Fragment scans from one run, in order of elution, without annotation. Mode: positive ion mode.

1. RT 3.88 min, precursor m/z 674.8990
{87.046, 13}
{89.062, 54}
{95.052, 6}
{111.047, 10}
{113.062, 5}
{131.073, 7}
{133.089, 100}
{134.093, 6}
{137.063, 8}
{155.074, 13}
{175.102, 7}
{177.117, 38}
{199.101, 10}
{217.111, 11}
{221.144, 7}
{239.155, 9}
{243.129, 11}
{261.139, 17}
{283.183, 8}
{287.158, 11}
{305.167, 22}
{331.184, 8}
{349.194, 24}
{375.211, 9}
{393.221, 24}
{419.239, 7}
{437.248, 30}
{438.252, 7}
{481.276, 30}
{482.279, 8}
{525.304, 21}
{569.331, 10}
{652.365, 17}
{652.866, 8}
{653.362, 8}

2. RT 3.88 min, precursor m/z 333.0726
{95.053, 6}
{105.037, 35}
{107.052, 13}
{107.088, 9}
{109.104, 8}
{125.062, 10}
{133.104, 6}
{147.121, 8}
{149.064, 100}
{149.099, 6}
{150.066, 16}
{151.041, 6}
{159.121, 7}
{166.091, 6}
{181.054, 20}
{191.065, 20}
{197.018, 14}
{205.084, 9}
{209.076, 22}
{209.125, 7}
{210.117, 9}
{215.028, 19}
{215.086, 8}
{229.140, 13}
{243.121, 22}
{257.135, 54}
{265.086, 6}
{265.150, 15}
{267.060, 8}
{267.165, 8}
{285.132, 40}
{317.184, 7}
{331.132, 6}
{331.163, 10}
{331.217, 14}
{333.074, 41}

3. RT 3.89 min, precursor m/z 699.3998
{87.046, 1}
{89.062, 5}
{111.047, 1}
{131.073, 1}
{133.090, 9}
{155.074, 1}
{175.100, 1}
{177.117, 3}
{217.112, 1}
{221.145, 1}
{243.129, 1}
{261.138, 2}
{287.157, 1}
{305.167, 4}
{331.184, 1}
{349.193, 3}
{375.212, 1}
{393.222, 4}
{419.242, 1}
{437.249, 5}
{438.253, 1}
{463.267, 1}
{481.276, 6}
{482.280, 1}
{525.303, 4}
{526.308, 1}
{569.331, 2}
{613.359, 1}
{653.350, 1}
{674.379, 1}
{674.878, 1}
{696.391, 62}
{696.893, 43}
{697.394, 21}
{697.894, 7}
{699.400, 100}

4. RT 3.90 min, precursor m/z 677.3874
{87.046, 1}
{89.062, 5}
{111.047, 1}
{133.089, 7}
{155.075, 1}
{177.117, 2}
{199.101, 1}
{217.111, 1}
{243.130, 1}
{261.139, 2}
{287.157, 1}
{305.166, 3}
{331.185, 1}
{349.193, 3}
{393.221, 4}
{394.225, 1}
{437.249, 4}
{438.251, 1}
{481.276, 4}
{482.280, 1}
{525.304, 3}
{526.307, 1}
{569.331, 2}
{613.360, 1}
{652.365, 2}
{652.865, 1}
{653.361, 1}
{674.378, 63}
{674.879, 42}
{675.380, 20}
{675.882, 7}
{677.387, 100}

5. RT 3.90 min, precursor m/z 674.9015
{87.047, 14}
{89.062, 59}
{111.047, 10}
{131.074, 8}
{133.090, 100}
{134.093, 7}
{137.063, 8}
{155.075, 12}
{175.101, 8}
{177.117, 37}
{195.128, 7}
{199.102, 8}
{217.111, 11}
{239.156, 8}
{243.130, 11}
{261.139, 18}
{283.183, 7}
{287.156, 12}
{305.166, 25}
{331.184, 9}
{349.194, 28}
{375.211, 8}
{393.221, 31}
{394.225, 7}
{419.241, 7}
{437.249, 38}
{438.252, 9}
{481.277, 41}
{482.280, 11}
{525.304, 28}
{526.306, 8}
{569.332, 15}
{613.359, 7}
{652.364, 14}
{652.866, 8}
{653.360, 8}

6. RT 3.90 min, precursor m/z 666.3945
{87.046, 15}
{89.062, 65}
{111.047, 10}
{113.063, 7}
{131.074, 7}
{133.089, 100}
{134.093, 6}
{137.064, 8}
{155.075, 11}
{177.117, 32}
{193.070, 6}
{195.128, 7}
{199.102, 9}
{217.111, 10}
{221.144, 6}
{239.158, 8}
{243.130, 10}
{261.139, 15}
{283.184, 9}
{287.157, 11}
{305.167, 21}
{327.213, 6}
{331.187, 8}
{335.193, 6}
{349.193, 28}
{351.186, 7}
{375.211, 6}
{393.222, 32}
{419.243, 6}
{437.249, 41}
{438.252, 8}
{481.277, 37}
{482.281, 8}
{525.304, 24}
{569.331, 12}
{666.388, 17}

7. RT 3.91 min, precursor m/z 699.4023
{87.046, 1}
{89.062, 5}
{111.047, 1}
{133.089, 8}
{137.064, 1}
{155.074, 1}
{177.117, 3}
{199.103, 1}
{217.111, 1}
{243.129, 1}
{261.139, 2}
{287.156, 1}
{305.166, 3}
{331.184, 1}
{349.194, 3}
{375.212, 1}
{393.222, 4}
{394.225, 1}
{419.238, 1}
{437.249, 4}
{438.252, 1}
{481.277, 4}
{482.280, 1}
{525.304, 3}
{526.306, 1}
{569.332, 2}
{609.326, 1}
{613.359, 1}
{653.355, 1}
{674.378, 1}
{674.881, 1}
{696.391, 58}
{696.893, 40}
{697.394, 20}
{697.895, 7}
{699.400, 100}

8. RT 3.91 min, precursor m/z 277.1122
{91.056, 5}
{105.072, 7}
{107.051, 13}
{107.088, 4}
{109.103, 5}
{130.067, 5}
{131.007, 6}
{133.102, 4}
{135.086, 6}
{137.099, 4}
{145.103, 5}
{146.067, 5}
{146.103, 13}
{149.066, 5}
{149.102, 8}
{151.115, 5}
{159.095, 10}
{160.116, 5}
{183.094, 5}
{185.053, 6}
{188.075, 6}
{189.049, 6}
{199.074, 5}
{203.063, 7}
{209.075, 7}
{215.029, 8}
{216.948, 8}
{229.080, 5}
{234.958, 37}
{252.972, 11}
{259.093, 7}
{260.162, 5}
{260.209, 4}
{275.134, 7}
{275.187, 6}
{277.112, 100}

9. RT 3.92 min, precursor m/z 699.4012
{87.046, 1}
{89.062, 5}
{111.047, 1}
{133.090, 7}
{134.093, 1}
{155.075, 1}
{173.083, 1}
{177.117, 2}
{199.101, 1}
{217.111, 1}
{243.129, 1}
{261.138, 2}
{287.157, 1}
{305.166, 3}
{331.184, 1}
{349.194, 3}
{375.211, 1}
{393.222, 4}
{394.225, 1}
{437.249, 5}
{438.253, 1}
{481.277, 5}
{482.280, 1}
{525.305, 4}
{526.309, 1}
{569.331, 2}
{570.335, 1}
{613.360, 1}
{653.357, 1}
{674.380, 1}
{674.881, 1}
{696.392, 50}
{696.893, 35}
{697.394, 17}
{697.896, 5}
{699.401, 100}

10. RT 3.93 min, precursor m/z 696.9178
{87.047, 11}
{89.062, 56}
{111.047, 9}
{131.074, 9}
{133.090, 100}
{134.093, 7}
{137.064, 7}
{155.075, 11}
{175.102, 7}
{177.117, 39}
{195.128, 7}
{199.101, 7}
{217.111, 10}
{221.145, 6}
{239.156, 7}
{243.129, 11}
{261.139, 19}
{283.184, 7}
{287.157, 10}
{305.167, 23}
{331.185, 9}
{349.194, 28}
{375.213, 7}
{393.221, 27}
{419.240, 7}
{437.249, 40}
{438.252, 8}
{481.277, 41}
{482.281, 10}
{525.304, 32}
{526.308, 8}
{569.332, 18}
{613.359, 8}
{674.379, 9}

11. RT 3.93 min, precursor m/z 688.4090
{87.047, 13}
{89.062, 60}
{95.052, 6}
{111.047, 8}
{131.074, 8}
{133.090, 100}
{134.093, 7}
{137.064, 8}
{155.075, 10}
{175.101, 6}
{177.117, 36}
{195.129, 6}
{199.101, 9}
{217.111, 9}
{221.145, 8}
{239.155, 8}
{243.130, 10}
{261.139, 15}
{283.183, 7}
{287.158, 11}
{305.166, 19}
{327.210, 7}
{331.186, 9}
{349.194, 23}
{375.213, 6}
{393.223, 28}
{419.241, 6}
{437.249, 32}
{438.253, 8}
{481.277, 36}
{482.280, 7}
{525.304, 25}
{569.332, 12}
{613.356, 6}
{685.380, 5}
{688.405, 16}

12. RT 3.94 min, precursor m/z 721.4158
{87.046, 1}
{89.062, 5}
{111.046, 1}
{131.075, 1}
{133.090, 8}
{134.093, 1}
{144.081, 1}
{155.075, 1}
{177.117, 3}
{199.102, 1}
{217.111, 1}
{243.130, 1}
{261.139, 2}
{287.156, 1}
{305.166, 3}
{331.186, 1}
{349.195, 3}
{375.211, 1}
{393.222, 4}
{394.225, 1}
{437.249, 4}
{438.254, 1}
{481.276, 5}
{482.283, 1}
{525.305, 3}
{526.306, 1}
{569.332, 2}
{613.360, 1}
{653.353, 1}
{696.393, 1}
{697.386, 1}
{718.406, 46}
{718.908, 33}
{719.409, 16}
{719.910, 6}
{721.415, 100}

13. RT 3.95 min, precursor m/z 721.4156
{87.046, 1}
{89.062, 5}
{111.047, 1}
{131.074, 1}
{133.090, 7}
{144.081, 1}
{155.074, 1}
{177.118, 3}
{199.102, 1}
{217.111, 1}
{243.130, 1}
{261.139, 2}
{287.157, 1}
{305.167, 3}
{331.184, 1}
{349.194, 3}
{375.212, 1}
{393.222, 4}
{394.225, 1}
{437.249, 4}
{438.253, 1}
{481.278, 5}
{482.279, 1}
{525.306, 4}
{526.309, 1}
{569.332, 2}
{570.335, 1}
{613.359, 1}
{696.395, 1}
{697.386, 1}
{718.407, 42}
{718.908, 32}
{719.410, 15}
{719.911, 5}
{721.416, 100}

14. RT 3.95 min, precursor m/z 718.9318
{87.046, 12}
{89.062, 52}
{111.047, 7}
{131.074, 7}
{133.090, 100}
{134.093, 7}
{137.064, 7}
{155.074, 8}
{175.102, 7}
{177.117, 38}
{199.102, 8}
{217.111, 9}
{221.144, 6}
{239.156, 7}
{243.130, 10}
{261.139, 15}
{283.184, 7}
{287.158, 11}
{305.168, 21}
{327.212, 6}
{331.186, 11}
{349.194, 26}
{375.213, 9}
{393.222, 28}
{419.240, 7}
{437.250, 32}
{438.253, 7}
{463.268, 6}
{481.277, 38}
{482.279, 8}
{525.305, 32}
{526.309, 8}
{569.333, 18}
{613.362, 9}
{696.393, 6}
{697.384, 5}

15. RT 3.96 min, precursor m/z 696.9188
{87.047, 14}
{89.062, 55}
{111.047, 8}
{113.061, 6}
{131.073, 7}
{133.090, 100}
{134.093, 6}
{137.064, 7}
{155.076, 10}
{175.101, 8}
{177.117, 37}
{195.129, 6}
{199.104, 6}
{217.112, 6}
{221.144, 7}
{239.156, 6}
{243.130, 7}
{261.140, 10}
{283.184, 6}
{287.159, 10}
{305.168, 12}
{327.211, 6}
{331.185, 7}
{349.194, 13}
{375.213, 6}
{393.222, 19}
{419.241, 6}
{437.249, 22}
{438.253, 5}
{463.267, 5}
{481.277, 27}
{482.282, 7}
{525.306, 22}
{526.308, 6}
{569.332, 14}
{613.362, 8}

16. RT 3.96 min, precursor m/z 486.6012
{89.062, 52}
{133.089, 42}
{177.118, 16}
{207.061, 28}
{233.078, 34}
{251.088, 51}
{259.094, 24}
{261.132, 29}
{277.106, 100}
{277.150, 26}
{305.165, 29}
{321.131, 31}
{349.193, 29}
{360.157, 43}
{365.163, 19}
{393.222, 53}
{437.249, 67}
{438.253, 19}
{467.248, 17}
{481.277, 73}
{482.281, 16}
{484.316, 22}

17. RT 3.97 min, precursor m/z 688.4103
{87.047, 20}
{89.062, 61}
{131.075, 13}
{133.090, 100}
{137.064, 11}
{155.076, 9}
{175.101, 12}
{177.117, 35}
{181.055, 11}
{195.128, 8}
{221.145, 8}
{239.155, 11}
{259.094, 12}
{261.139, 11}
{277.104, 36}
{283.185, 10}
{287.156, 10}
{305.165, 14}
{349.192, 25}
{393.224, 20}
{437.249, 31}
{443.212, 30}
{481.276, 35}
{483.207, 21}
{484.240, 16}
{485.257, 25}
{525.307, 33}
{569.334, 21}
{613.360, 14}
{653.279, 30}
{654.286, 14}
{685.307, 21}
{685.398, 11}
{686.302, 12}
{686.390, 10}
{688.400, 14}

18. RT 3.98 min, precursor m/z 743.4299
{87.046, 1}
{89.062, 5}
{111.048, 1}
{133.090, 8}
{134.093, 1}
{144.081, 1}
{155.075, 1}
{177.117, 3}
{199.103, 1}
{217.111, 1}
{221.144, 1}
{243.129, 1}
{261.140, 2}
{287.158, 1}
{305.167, 3}
{331.185, 1}
{349.194, 4}
{375.211, 1}
{393.222, 4}
{394.226, 1}
{419.239, 1}
{437.250, 5}
{438.253, 1}
{481.278, 5}
{482.280, 1}
{525.305, 4}
{526.310, 1}
{569.333, 3}
{570.337, 1}
{613.360, 2}
{732.437, 1}
{740.421, 39}
{740.922, 29}
{741.423, 15}
{741.925, 5}
{743.430, 100}

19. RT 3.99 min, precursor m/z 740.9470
{87.046, 15}
{89.062, 48}
{111.047, 7}
{131.075, 8}
{133.090, 100}
{134.093, 8}
{137.064, 6}
{155.075, 10}
{175.102, 9}
{177.117, 40}
{199.103, 9}
{217.111, 9}
{221.146, 10}
{239.157, 8}
{243.129, 9}
{261.138, 13}
{283.185, 8}
{287.158, 9}
{305.166, 19}
{327.211, 6}
{331.184, 9}
{349.195, 22}
{371.239, 6}
{375.213, 7}
{393.222, 26}
{419.238, 6}
{437.251, 30}
{438.254, 7}
{463.268, 6}
{481.278, 34}
{482.279, 8}
{525.305, 28}
{526.309, 8}
{569.333, 23}
{570.336, 6}
{613.360, 11}

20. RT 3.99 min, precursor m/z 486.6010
{87.047, 19}
{89.063, 94}
{111.048, 24}
{133.090, 81}
{137.066, 26}
{177.117, 41}
{193.070, 25}
{207.059, 26}
{217.109, 20}
{233.083, 49}
{241.081, 24}
{249.156, 27}
{251.088, 36}
{259.094, 46}
{261.116, 61}
{277.105, 100}
{277.148, 53}
{279.165, 64}
{305.169, 35}
{321.139, 18}
{349.195, 37}
{359.173, 27}
{359.207, 77}
{360.158, 21}
{393.221, 72}
{437.251, 100}
{438.252, 30}
{481.277, 99}
{482.277, 18}
{484.314, 54}

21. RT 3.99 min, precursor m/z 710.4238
{87.047, 11}
{89.063, 59}
{111.047, 8}
{113.062, 6}
{131.075, 10}
{133.090, 100}
{155.074, 6}
{175.101, 9}
{177.117, 38}
{221.146, 8}
{239.155, 7}
{261.138, 11}
{277.105, 6}
{283.183, 10}
{287.157, 8}
{305.167, 10}
{331.187, 7}
{349.198, 15}
{365.149, 8}
{365.200, 8}
{367.187, 6}
{393.224, 19}
{395.186, 7}
{419.249, 7}
{437.249, 27}
{438.258, 7}
{481.279, 28}
{482.278, 9}
{525.305, 23}
{526.308, 8}
{569.332, 17}
{570.338, 6}
{613.361, 7}
{707.380, 7}
{708.349, 6}
{710.421, 13}

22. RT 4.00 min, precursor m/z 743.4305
{87.047, 2}
{89.062, 7}
{111.047, 1}
{131.073, 1}
{133.090, 10}
{134.093, 1}
{144.082, 1}
{155.075, 1}
{175.103, 1}
{177.117, 4}
{199.102, 1}
{217.112, 1}
{243.132, 1}
{261.139, 2}
{287.157, 1}
{305.165, 3}
{331.184, 1}
{349.194, 4}
{375.213, 1}
{393.222, 5}
{437.249, 6}
{438.251, 1}
{463.267, 1}
{481.278, 6}
{482.279, 1}
{525.305, 6}
{526.308, 2}
{569.333, 4}
{570.337, 1}
{613.361, 2}
{657.388, 1}
{740.421, 32}
{740.922, 25}
{741.424, 13}
{741.924, 5}
{743.430, 100}

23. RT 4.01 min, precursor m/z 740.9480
{87.047, 16}
{89.062, 56}
{111.047, 6}
{131.074, 8}
{133.090, 100}
{134.093, 8}
{137.063, 8}
{155.075, 9}
{175.102, 8}
{177.118, 45}
{199.102, 6}
{217.110, 6}
{221.145, 11}
{239.156, 9}
{243.130, 8}
{261.139, 10}
{283.185, 9}
{287.157, 9}
{305.167, 15}
{331.185, 8}
{349.194, 18}
{371.239, 6}
{375.213, 8}
{393.222, 22}
{419.238, 8}
{437.249, 25}
{438.252, 7}
{463.267, 6}
{481.278, 29}
{482.280, 7}
{525.305, 27}
{526.309, 8}
{569.333, 22}
{570.336, 6}
{613.359, 12}
{657.388, 6}

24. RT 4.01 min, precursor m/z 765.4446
{87.047, 1}
{89.062, 5}
{131.074, 1}
{133.090, 9}
{134.093, 1}
{175.103, 1}
{177.117, 4}
{199.102, 1}
{217.110, 1}
{243.130, 1}
{261.139, 2}
{287.158, 1}
{305.166, 3}
{331.185, 1}
{349.194, 3}
{375.212, 1}
{393.222, 4}
{394.226, 1}
{419.238, 1}
{437.249, 5}
{438.255, 1}
{481.278, 5}
{482.282, 1}
{525.305, 5}
{526.305, 1}
{569.332, 4}
{570.337, 1}
{613.361, 2}
{614.365, 1}
{657.388, 1}
{754.451, 1}
{762.435, 33}
{762.937, 26}
{763.437, 12}
{763.939, 5}
{765.444, 100}

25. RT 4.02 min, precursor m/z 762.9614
{87.047, 11}
{89.062, 48}
{131.074, 8}
{133.090, 100}
{134.094, 7}
{155.076, 10}
{175.102, 9}
{177.118, 41}
{199.102, 7}
{217.112, 7}
{221.145, 8}
{239.156, 6}
{243.131, 7}
{261.138, 9}
{283.184, 6}
{287.158, 8}
{305.167, 20}
{327.212, 6}
{331.185, 7}
{349.193, 20}
{371.240, 5}
{375.213, 8}
{393.222, 24}
{419.240, 7}
{437.251, 29}
{438.251, 6}
{481.277, 30}
{482.281, 8}
{525.303, 31}
{526.310, 8}
{569.333, 20}
{570.336, 8}
{613.360, 12}
{614.362, 6}
{657.386, 6}
{754.452, 6}

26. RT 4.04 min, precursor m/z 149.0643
{77.041, 22}
{95.052, 45}
{105.038, 100}
{106.041, 10}
{145.022, 4}
{149.064, 19}

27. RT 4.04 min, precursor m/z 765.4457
{87.046, 2}
{89.062, 9}
{113.063, 1}
{131.075, 2}
{133.090, 17}
{134.093, 1}
{144.081, 1}
{155.075, 1}
{177.118, 7}
{199.103, 1}
{221.145, 1}
{243.131, 1}
{261.140, 2}
{287.159, 2}
{305.168, 3}
{331.186, 1}
{349.196, 4}
{375.213, 1}
{393.223, 5}
{419.241, 1}
{437.251, 5}
{438.254, 1}
{463.268, 1}
{481.276, 6}
{482.279, 2}
{525.306, 7}
{526.309, 2}
{569.335, 6}
{570.334, 1}
{613.360, 3}
{657.388, 2}
{762.437, 25}
{762.937, 19}
{763.440, 9}
{763.938, 4}
{765.445, 100}

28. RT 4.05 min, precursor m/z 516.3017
{87.046, 28}
{89.063, 88}
{99.047, 19}
{107.053, 16}
{133.090, 100}
{155.074, 18}
{177.118, 38}
{180.108, 30}
{199.104, 16}
{217.112, 38}
{233.083, 24}
{251.088, 22}
{261.137, 17}
{277.102, 22}
{305.163, 38}
{307.162, 21}
{317.121, 16}
{349.196, 33}
{393.223, 46}
{437.251, 81}
{438.253, 16}
{481.277, 85}
{482.282, 29}
{513.290, 22}
{513.330, 19}
{514.280, 19}
{514.329, 20}

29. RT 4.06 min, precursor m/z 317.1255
{81.073, 3}
{98.978, 25}
{105.036, 33}
{107.052, 57}
{107.088, 3}
{108.055, 5}
{115.042, 3}
{116.989, 9}
{124.993, 4}
{128.989, 3}
{133.103, 3}
{135.001, 6}
{143.006, 3}
{147.083, 6}
{149.065, 100}
{150.068, 9}
{159.002, 12}
{161.019, 5}
{171.002, 6}
{176.041, 4}
{177.013, 20}
{183.003, 14}
{185.047, 6}
{189.012, 7}
{195.025, 4}
{201.013, 18}
{207.026, 6}
{219.024, 15}
{229.082, 4}
{237.036, 6}
{249.036, 8}
{249.089, 6}
{259.103, 3}
{267.048, 9}
{267.098, 8}
{315.189, 32}

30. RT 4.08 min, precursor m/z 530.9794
{87.047, 24}
{89.062, 78}
{111.048, 15}
{133.090, 100}
{137.064, 16}
{177.117, 34}
{193.074, 13}
{217.112, 19}
{233.084, 23}
{261.136, 17}
{277.103, 15}
{305.167, 32}
{316.117, 13}
{319.123, 18}
{319.160, 16}
{321.136, 21}
{321.181, 13}
{349.195, 28}
{393.222, 59}
{437.248, 64}
{438.252, 13}
{447.254, 19}
{465.267, 43}
{481.276, 78}
{482.280, 14}
{525.304, 78}
{527.321, 14}
{528.329, 25}
{529.311, 25}

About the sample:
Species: Homo sapiens
Acquired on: impact
Method: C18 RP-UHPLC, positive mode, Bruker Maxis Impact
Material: Urine
Dataset: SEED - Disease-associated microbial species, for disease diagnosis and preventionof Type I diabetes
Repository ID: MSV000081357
